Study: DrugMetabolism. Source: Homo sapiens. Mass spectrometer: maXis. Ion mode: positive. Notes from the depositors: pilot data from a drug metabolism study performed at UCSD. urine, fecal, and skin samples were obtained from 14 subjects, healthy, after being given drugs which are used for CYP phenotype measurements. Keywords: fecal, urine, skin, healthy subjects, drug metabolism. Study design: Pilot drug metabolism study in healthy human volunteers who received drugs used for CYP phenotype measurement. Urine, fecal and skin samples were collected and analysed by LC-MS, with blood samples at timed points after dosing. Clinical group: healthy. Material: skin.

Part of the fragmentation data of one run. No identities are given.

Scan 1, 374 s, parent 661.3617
108.0788, 0.049
117.0868, 0.049
133.0820, 0.043
175.1311, 0.050
177.1140, 0.054
401.2877, 0.059
409.7715, 0.041
421.2339, 0.064
495.2667, 0.059
581.4833, 0.046
607.4006, 0.056
659.4755, 0.065
659.5112, 0.045
661.3560, 1.000

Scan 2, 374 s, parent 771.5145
117.0877, 0.379
157.1004, 0.339
186.1228, 1.000
215.1435, 0.866
233.1741, 0.363
244.1660, 0.605
273.1865, 0.658
302.2095, 0.574
389.2491, 0.496
447.2962, 0.441
505.3334, 0.447
563.3754, 0.433
679.4567, 0.485
771.5235, 0.683

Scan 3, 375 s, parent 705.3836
133.0807, 0.030
147.0961, 0.033
323.0960, 0.026
357.2621, 0.041
365.1359, 0.405
366.1403, 0.065
401.2943, 0.052
585.4357, 0.035
586.4514, 0.026
626.4943, 0.028
687.4769, 0.059
688.4907, 0.029
703.5240, 0.036
705.3852, 1.000

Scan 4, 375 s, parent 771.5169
117.0868, 0.529
157.1029, 0.382
185.1149, 0.303
186.1226, 0.767
215.1442, 0.622
233.1734, 0.316
244.1651, 0.424
273.1873, 0.435
302.2022, 0.281
505.3313, 0.349
563.3791, 0.377
679.4590, 0.281
769.6783, 0.300
771.5147, 1.000

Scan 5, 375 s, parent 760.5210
87.0389, 0.198
99.0761, 0.351
108.0819, 0.671
115.0713, 0.307
117.0872, 0.733
137.1029, 0.337
157.1198, 0.296
175.1310, 1.000
195.1475, 0.195
204.1520, 0.339
233.1731, 0.664
262.1973, 0.179
291.2160, 0.420
425.3052, 0.171

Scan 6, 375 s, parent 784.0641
101.0895, 0.102
147.0959, 0.115
177.1154, 0.121
186.1252, 0.164
194.1167, 0.111
215.1421, 0.168
365.1375, 0.357
505.3385, 0.149
737.5141, 0.128
738.5092, 0.179
780.5585, 0.151
781.6176, 1.000
782.1806, 0.145
784.0634, 0.560

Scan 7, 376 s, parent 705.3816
103.0724, 0.038
177.1107, 0.022
191.1296, 0.041
249.1703, 0.029
295.2258, 0.026
357.2565, 0.022
365.1356, 0.475
366.1372, 0.087
367.1462, 0.028
445.3102, 0.033
585.4280, 0.041
625.4860, 0.103
703.5112, 0.036
705.3844, 1.000

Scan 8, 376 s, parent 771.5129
99.0758, 0.184
186.1241, 0.587
215.1438, 0.288
244.1676, 0.235
273.1839, 0.341
389.2502, 0.288
447.2916, 0.182
505.3349, 0.379
563.3829, 0.188
621.4159, 0.276
679.4551, 0.239
691.4957, 0.199
769.6750, 0.326
771.5140, 1.000

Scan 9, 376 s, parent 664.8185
101.0903, 0.264
108.0815, 0.333
117.0876, 1.000
166.1248, 0.241
175.1300, 0.822
176.1325, 0.231
204.1524, 0.482
233.1705, 0.267
279.0611, 0.257
401.2854, 0.271
495.2734, 0.320
581.4642, 0.257
661.3603, 0.812
662.3608, 0.429

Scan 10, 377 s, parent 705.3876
133.0862, 0.050
177.1109, 0.060
323.0879, 0.070
365.1355, 0.625
366.1393, 0.056
401.2855, 0.047
625.4901, 0.095
626.4889, 0.043
687.4840, 0.041
688.4819, 0.060
701.4967, 0.046
703.4744, 0.045
703.5443, 0.066
705.3795, 1.000

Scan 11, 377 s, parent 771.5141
87.0392, 0.195
117.0850, 0.352
186.1210, 0.265
215.1440, 0.278
235.1565, 0.177
244.1664, 0.339
273.1894, 0.203
389.2496, 0.290
447.2900, 0.241
691.4973, 0.426
692.4950, 0.192
769.5500, 0.198
769.6681, 0.349
771.5155, 1.000

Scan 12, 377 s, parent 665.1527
108.0825, 0.719
117.0877, 1.000
137.1039, 0.534
175.1268, 0.439
204.1527, 0.375
357.2606, 0.552
365.1328, 0.375
401.2941, 0.529
607.3926, 0.375
661.3516, 0.638
662.3588, 0.547
663.3580, 0.425
663.4676, 0.855
663.5286, 0.547

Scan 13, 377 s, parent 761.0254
87.0398, 0.455
99.0746, 0.293
108.0807, 0.373
115.0706, 0.337
117.0873, 0.753
137.1038, 0.252
159.1363, 0.180
166.1243, 0.275
175.1301, 1.000
233.1758, 0.424
262.1951, 0.195
287.1862, 0.296
291.2183, 0.360
309.2792, 0.216

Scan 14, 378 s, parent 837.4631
117.0882, 0.072
175.1346, 0.081
244.1662, 0.078
381.2507, 0.070
383.2701, 0.067
489.3381, 0.124
533.3694, 0.064
736.5175, 0.096
795.5324, 0.065
812.0143, 0.065
819.5535, 0.103
833.5892, 0.103
835.6171, 0.076
837.4540, 1.000

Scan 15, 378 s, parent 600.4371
81.0256, 0.750
117.0873, 0.556
124.9919, 0.500
173.1543, 0.764
234.1734, 0.556
249.0777, 0.542
273.2558, 0.944
365.1358, 0.611
395.3643, 0.625
413.3797, 0.750
441.2693, 0.583
576.0747, 0.556
597.3247, 1.000
597.4980, 0.750

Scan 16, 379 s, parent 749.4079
117.0857, 0.069
133.0842, 0.037
137.1011, 0.055
147.0952, 0.053
157.1208, 0.047
323.0908, 0.045
445.3140, 0.058
630.4494, 0.035
731.4971, 0.075
745.5181, 0.125
745.8376, 0.055
746.1750, 0.049
746.4761, 0.044
749.4102, 1.000

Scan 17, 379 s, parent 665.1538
101.0921, 0.412
117.0859, 1.000
137.1046, 0.366
175.1275, 0.829
233.1734, 0.477
323.0850, 0.352
357.2646, 0.463
607.3904, 0.565
608.3822, 0.352
662.3530, 0.574
662.9628, 0.338
663.4224, 0.518
663.4625, 0.972
663.5186, 0.731

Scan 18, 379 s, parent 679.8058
117.0853, 0.062
233.1739, 0.043
247.8389, 0.055
337.1065, 0.581
365.1375, 1.000
366.1416, 0.261
409.2640, 0.057
603.4370, 0.115
677.4543, 0.063

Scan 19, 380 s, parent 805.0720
99.0763, 0.530
115.0711, 0.314
117.0872, 0.560
175.1310, 0.364
185.1145, 0.284
186.1209, 0.915
215.1439, 1.000
244.1653, 0.612
273.1830, 0.484
302.2076, 0.431
331.2253, 0.377
389.2497, 0.271
447.2838, 0.438
505.3329, 0.341

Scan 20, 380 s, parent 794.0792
99.0758, 0.224
108.0826, 0.505
115.0692, 0.223
117.0859, 0.729
137.1033, 0.454
157.1198, 0.360
166.1232, 0.235
175.1295, 0.924
195.1487, 0.235
204.1512, 0.331
231.1579, 0.209
233.1725, 1.000
262.1941, 0.473
291.2164, 0.383

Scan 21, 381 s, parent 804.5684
115.0713, 0.444
117.0862, 0.420
175.1306, 0.825
186.1217, 0.742
215.1432, 1.000
244.1622, 0.635
273.1865, 0.938
302.2052, 0.659
331.2244, 0.322
447.2970, 0.430
505.3318, 0.381
563.3788, 0.335
621.4210, 0.337
679.4617, 0.369

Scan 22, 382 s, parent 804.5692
99.0754, 0.484
115.0718, 0.349
117.0872, 0.611
175.1309, 0.577
186.1222, 0.920
215.1430, 0.604
244.1649, 1.000
273.1854, 0.750
302.2081, 0.727
331.2289, 0.426
389.2505, 0.541
447.2961, 0.455
563.3790, 0.396
621.4272, 0.413

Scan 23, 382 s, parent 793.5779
99.0756, 0.292
108.0820, 0.492
115.0712, 0.271
117.0873, 0.904
137.1037, 0.689
157.1193, 0.333
166.1255, 0.339
175.1311, 1.000
195.1464, 0.248
204.1534, 0.498
233.1736, 0.753
262.1969, 0.435
291.2157, 0.398
349.2569, 0.279

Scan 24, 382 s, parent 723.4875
175.1319, 0.063
439.2012, 0.076
495.2627, 0.215
496.2681, 0.075
551.3278, 0.270
607.3903, 0.358
608.3940, 0.143
609.3923, 0.063
663.4543, 1.000
664.4545, 0.304
665.4599, 0.114
685.4385, 0.202
686.4378, 0.079
723.4790, 0.081

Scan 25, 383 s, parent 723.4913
117.0873, 0.089
175.1329, 0.051
439.2012, 0.098
495.2673, 0.296
496.2763, 0.080
551.3288, 0.379
552.3311, 0.134
607.3930, 0.463
608.3943, 0.151
663.4534, 1.000
664.4568, 0.465
665.4609, 0.114
685.4341, 0.324
686.4402, 0.089

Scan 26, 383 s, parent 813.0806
99.0777, 0.212
175.1315, 0.215
389.2552, 0.254
505.3277, 0.206
621.4178, 0.260
634.5746, 0.248
652.5826, 1.000
653.5867, 0.212
737.5105, 0.254
795.5308, 0.224
810.6318, 0.230
811.4694, 0.285
811.5372, 0.400
813.0797, 0.745

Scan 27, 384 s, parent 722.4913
117.0876, 0.047
439.2026, 0.057
495.2670, 0.170
496.2663, 0.053
551.3260, 0.263
552.3292, 0.115
607.3895, 0.398
608.3952, 0.180
663.4540, 1.000
664.4563, 0.508
665.4584, 0.105
685.4333, 0.166
686.4391, 0.079

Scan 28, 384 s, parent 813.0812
89.0554, 0.145
206.1357, 0.145
215.1423, 0.234
273.1860, 0.213
447.2949, 0.166
448.2948, 0.168
505.3303, 0.226
621.4180, 0.155
652.5867, 0.629
653.5914, 0.161
679.4699, 0.245
809.5963, 0.153
811.5312, 0.553
813.0831, 1.000

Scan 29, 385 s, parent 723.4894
383.1397, 0.044
439.2022, 0.115
495.2663, 0.188
496.2679, 0.060
551.3287, 0.329
552.3317, 0.086
607.3917, 0.384
608.3973, 0.205
609.3978, 0.052
663.4535, 1.000
664.4578, 0.465
665.4605, 0.141
685.4372, 0.215
686.4384, 0.094

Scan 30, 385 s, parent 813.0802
215.1369, 0.312
447.2997, 0.446
505.3289, 0.301
621.4110, 0.403
634.5767, 0.828
635.5879, 0.419
652.5816, 0.747
679.4550, 0.285
756.4778, 0.285
807.7353, 0.312
810.6268, 0.430
811.0057, 0.339
811.5430, 0.586
813.0767, 1.000

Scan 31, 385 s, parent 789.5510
87.0387, 0.272
99.0765, 0.191
101.0927, 0.205
115.0691, 0.206
117.0874, 0.750
124.0846, 0.302
137.1043, 0.429
166.1252, 0.266
175.1309, 1.000
195.1478, 0.181
204.1510, 0.392
233.1742, 0.755
262.1954, 0.244
291.2160, 0.336

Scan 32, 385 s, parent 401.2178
105.0264, 0.099
163.0798, 0.184
278.0861, 0.096
352.6780, 1.000
353.1810, 0.315
353.6826, 0.342
354.1718, 0.160
357.9961, 0.098
367.9966, 0.334
378.0029, 0.385
379.0006, 0.115
386.9994, 0.180
389.7124, 0.243
399.3078, 0.339

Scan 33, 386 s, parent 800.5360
99.0753, 0.182
117.0869, 0.212
175.1312, 0.301
186.1224, 0.592
215.1429, 0.216
233.1757, 0.191
244.1647, 0.486
273.1871, 0.277
447.2916, 0.230
621.4180, 0.191
737.5022, 0.193
797.5152, 1.000
798.5193, 0.569
800.5380, 0.608

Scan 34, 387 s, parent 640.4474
143.0123, 0.088
213.2200, 0.088
283.1564, 0.088
325.2114, 0.302
337.1057, 0.267
371.2253, 0.141
471.3234, 0.138
637.1818, 0.091
637.4569, 0.094
637.5023, 0.191
638.3621, 0.141
638.5443, 0.111
638.6100, 0.094
640.4459, 1.000

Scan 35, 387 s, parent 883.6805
117.0877, 0.050
166.1247, 0.051
217.1049, 1.000
218.1062, 0.209
433.3030, 0.050
800.5334, 0.059
863.5832, 0.045
864.5715, 0.058
880.3040, 0.042
880.6018, 0.048
880.6462, 0.042
881.6014, 0.139
883.6853, 0.632

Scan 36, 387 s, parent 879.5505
217.1034, 1.000
218.1020, 0.047
634.3859, 0.044
875.6635, 0.055

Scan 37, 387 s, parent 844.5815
356.9967, 0.047
367.2297, 0.042
445.3122, 0.075
717.7202, 0.042
827.6164, 0.060
840.6320, 0.043
841.5389, 1.000
841.6570, 0.127
841.9041, 0.062
842.0996, 0.050
842.2514, 0.063
842.5576, 0.239
842.9615, 0.047
844.5853, 0.477

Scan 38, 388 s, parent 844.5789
181.0996, 0.070
259.8372, 0.045
468.2968, 0.046
489.3354, 0.057
533.3599, 0.047
557.2330, 0.045
841.1082, 0.057
841.5398, 0.911
841.6832, 0.061
841.9199, 0.229
842.4419, 0.080
842.5512, 0.478
842.9216, 0.112
844.5797, 1.000

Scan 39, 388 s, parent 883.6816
117.0820, 0.072
173.0795, 0.064
175.1282, 0.061
217.1028, 1.000
218.1136, 0.069
310.2772, 0.069
366.9666, 0.058
487.2166, 0.071
880.2667, 0.113
881.0887, 0.114
881.1656, 0.114
881.5903, 0.121
881.6554, 0.063
883.6890, 0.865

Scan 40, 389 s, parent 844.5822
117.0856, 0.039
147.1007, 0.052
175.1327, 0.058
365.1356, 0.052
445.3146, 0.065
840.6520, 0.079
841.5411, 0.431
841.6412, 0.047
841.9086, 0.081
842.1074, 0.039
842.2523, 0.086
842.5428, 0.301
842.5951, 0.099
844.5795, 1.000

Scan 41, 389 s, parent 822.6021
87.0370, 0.307
108.0824, 0.489
115.0707, 0.441
117.0882, 1.000
137.1062, 0.454
157.1203, 0.476
159.1378, 0.278
166.1249, 0.457
175.1318, 0.831
204.1506, 0.403
233.1740, 0.731
349.2583, 0.303
407.2990, 0.310
819.4980, 0.348

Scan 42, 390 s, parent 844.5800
214.1405, 0.018
365.1350, 0.034
499.3540, 0.023
841.1202, 0.018
841.5451, 0.246
841.6748, 0.027
841.9132, 0.041
842.1058, 0.063
842.2318, 0.020
842.4744, 0.018
842.5495, 0.142
842.6780, 0.020
843.0430, 0.018
844.5811, 1.000

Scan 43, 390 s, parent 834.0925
115.0729, 0.600
117.0854, 1.000
157.0997, 0.644
175.1297, 0.525
186.1223, 0.844
215.1415, 0.691
244.1656, 0.739
273.1882, 0.844
302.2055, 0.739
389.2531, 0.688
503.3170, 0.512
505.3346, 0.532
563.3815, 0.529
621.4208, 0.766

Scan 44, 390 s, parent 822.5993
101.0917, 0.388
108.0815, 0.430
115.0698, 0.423
117.0866, 0.848
137.1059, 0.351
166.1265, 0.306
175.1307, 1.000
204.1520, 0.312
233.1733, 0.791
262.1937, 0.405
291.2119, 0.414
425.3117, 0.343
657.4744, 0.236
820.5554, 0.239

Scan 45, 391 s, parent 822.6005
87.0391, 0.316
101.0919, 0.253
108.0809, 0.381
115.0711, 0.615
117.0860, 0.570
137.1035, 0.310
157.1203, 0.259
166.1259, 0.420
175.1320, 1.000
204.1544, 0.386
233.1720, 0.960
262.1953, 0.585
291.2190, 0.220
320.2350, 0.181

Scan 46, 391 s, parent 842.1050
89.0505, 0.133
157.1223, 0.150
175.1323, 0.195
186.1185, 0.239
273.1894, 0.201
356.0706, 0.143
499.3404, 0.191
564.3793, 0.164
621.4180, 0.222
738.4998, 0.164
838.6099, 0.133
839.5775, 0.137
839.6583, 1.000
842.1025, 0.447

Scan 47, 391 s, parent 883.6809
117.0880, 0.044
176.1328, 0.038
177.1058, 0.040
217.1042, 0.255
309.2773, 0.054
310.3002, 0.047
679.4578, 0.046
862.0621, 0.082
863.5758, 0.089
880.0925, 0.047
880.5943, 0.065
881.0834, 0.059
881.6069, 0.135
883.6807, 1.000

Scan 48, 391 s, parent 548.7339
87.0371, 0.248
99.0752, 0.252
108.0822, 1.000
117.0869, 0.667
175.1303, 0.347
195.1494, 0.261
204.1531, 0.302
233.1686, 0.473
251.1773, 0.167
262.2549, 0.180
294.2765, 0.194
337.1053, 0.410
384.9045, 0.158
483.3585, 0.176

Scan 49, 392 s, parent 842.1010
81.0258, 0.355
115.0704, 0.355
157.1023, 0.340
157.1172, 0.443
175.1282, 0.522
215.1465, 0.419
360.2441, 0.345
365.1378, 0.335
445.3190, 0.409
505.3284, 0.340
621.4094, 0.330
679.4609, 0.576
839.6696, 1.000
842.1116, 0.754

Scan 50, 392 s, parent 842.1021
117.0868, 0.274
157.1209, 0.268
161.1164, 0.202
175.1313, 0.379
215.1463, 0.199
302.2080, 0.259
331.2098, 0.277
525.3669, 0.235
621.4225, 0.229
679.4880, 0.187
833.5907, 0.307
839.6539, 0.895
840.5926, 0.199
842.0998, 1.000

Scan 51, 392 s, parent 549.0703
99.0750, 0.256
108.0822, 1.000
115.0753, 0.160
117.0870, 0.933
137.1020, 0.199
166.1257, 0.308
175.1328, 0.359
195.1436, 0.160
233.1728, 0.490
291.2210, 0.157
337.0930, 0.160
425.3124, 0.189
546.3923, 0.128
547.4616, 0.138

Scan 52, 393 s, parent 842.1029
117.0864, 0.236
175.1308, 0.207
186.1264, 0.190
244.1612, 0.113
302.2080, 0.197
365.1338, 0.109
389.2588, 0.135
447.2952, 0.128
503.3209, 0.138
563.3838, 0.111
621.4207, 0.135
795.5506, 0.148
839.6539, 1.000
842.0971, 0.656

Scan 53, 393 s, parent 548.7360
87.0393, 0.163
108.0822, 1.000
115.0686, 0.280
117.0876, 0.667
118.0895, 0.138
137.1044, 0.366
157.1122, 0.215
175.1310, 0.692
204.1499, 0.259
233.1747, 0.305
291.2156, 0.148
298.3394, 0.145
534.4874, 0.148
546.4229, 0.163

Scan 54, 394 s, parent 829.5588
99.0756, 0.387
117.0865, 0.552
186.1223, 0.632
206.1396, 0.382
215.1439, 0.397
244.1638, 0.647
302.2055, 0.440
389.2498, 0.561
447.2947, 0.616
505.3384, 0.820
563.3714, 0.443
679.4625, 0.369
737.4977, 0.369
829.5546, 1.000

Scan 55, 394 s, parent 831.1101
117.0880, 0.492
186.1224, 0.733
215.1432, 0.750
233.1741, 0.382
244.1643, 0.671
273.1860, 0.680
302.2057, 0.390
447.2966, 0.616
505.3404, 0.425
563.3817, 0.385
621.4187, 0.423
679.4603, 0.661
737.4988, 0.383
829.5603, 1.000

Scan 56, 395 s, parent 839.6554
115.0689, 0.105
186.1205, 0.228
216.1418, 0.106
233.1715, 0.088
273.1867, 0.119
283.2591, 0.092
360.7576, 0.088
505.3459, 0.115
563.3938, 0.106
564.3771, 0.102
621.4166, 0.129
679.4642, 0.094
834.1029, 0.115
839.6537, 1.000

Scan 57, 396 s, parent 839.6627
99.0747, 0.112
115.0693, 0.064
175.1401, 0.068
186.1251, 0.070
244.1645, 0.111
273.1875, 0.084
389.2333, 0.062
447.2900, 0.073
505.3350, 0.083
563.3801, 0.116
621.4197, 0.075
680.4701, 0.062
796.5487, 0.098
839.6561, 1.000

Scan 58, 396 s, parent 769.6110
131.0827, 0.055
183.2080, 0.053
194.9998, 0.056
196.9799, 0.055
249.0627, 0.063
505.3291, 0.047
533.3643, 0.046
588.5278, 0.059
602.4001, 0.049
667.3710, 0.047
765.5764, 0.060
767.5129, 0.149
767.5977, 0.347
769.6157, 1.000

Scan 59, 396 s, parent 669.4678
157.1004, 0.114
172.1067, 0.111
193.0888, 0.107
215.8185, 0.111
238.1065, 0.124
309.2820, 0.510
325.1953, 0.138
365.1318, 0.292
440.2357, 0.114
544.7086, 0.141
665.5703, 0.121
666.4387, 1.000
667.5510, 0.977
669.4632, 0.423

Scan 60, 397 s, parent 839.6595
103.0841, 0.045
117.0854, 0.054
175.1336, 0.063
215.1425, 0.049
233.1743, 0.065
234.1762, 0.050
337.0919, 0.045
420.2639, 0.044
447.3008, 0.074
563.3762, 0.062
679.4456, 0.050
680.4509, 0.050
836.5734, 0.057
839.6550, 1.000
